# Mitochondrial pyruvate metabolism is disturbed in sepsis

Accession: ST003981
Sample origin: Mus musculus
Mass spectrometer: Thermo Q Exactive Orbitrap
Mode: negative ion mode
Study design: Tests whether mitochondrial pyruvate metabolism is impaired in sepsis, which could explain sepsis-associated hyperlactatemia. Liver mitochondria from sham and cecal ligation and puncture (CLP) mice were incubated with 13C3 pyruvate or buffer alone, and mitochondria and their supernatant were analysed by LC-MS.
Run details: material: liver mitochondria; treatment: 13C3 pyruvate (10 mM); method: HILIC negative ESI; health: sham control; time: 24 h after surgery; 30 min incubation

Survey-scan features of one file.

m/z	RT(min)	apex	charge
259.021	9.47	2.9e6	-
227.012	9.47	4.5e5	-
187.049	9.48	2.9e6	-
233.082	9.48	8.1e5	-
223.991	9.48	5.3e5	-
192.031	9.49	5.5e5	-
217.051	9.50	9.9e5	-
203.041	9.50	5.9e5	-
215.044	9.50	5.5e5	-
237.095	9.50	4.8e5	-
171.006	9.51	3.1e6	-
104.043	9.51	1.7e6	-
164.895	9.51	5.7e5	-
306.065	9.53	6.4e5	-
240.870	9.54	8.6e5	-
99.009	9.55	1.7e6	-
137.024	9.55	6.6e5	-
75.009	9.57	9.7e6	-
308.070	9.58	5.5e6	-
505.269	9.58	1.6e6	-
360.121	9.58	1.0e6	-
404.051	9.58	9.4e5	-
306.065	9.58	7.3e5	-
307.073	9.58	6.8e5	-
635.141	9.58	5.1e5	-
328.056	9.59	1.0e7	1
218.139	9.59	2.7e6	-
613.159	9.59	9.6e5	1
304.059	9.59	6.4e5	-
272.087	9.60	1.4e6	-
307.072	9.60	8.5e5	-
338.064	9.60	5.0e5	-
122.025	9.61	6.2e6	1
99.009	9.61	1.8e6	-
362.991	9.61	9.8e5	-
361.994	9.61	6.1e5	-
410.060	9.61	5.3e5	-
309.074	9.62	6.1e5	-
102.028	9.62	5.1e5	-
162.893	9.63	1.4e6	-
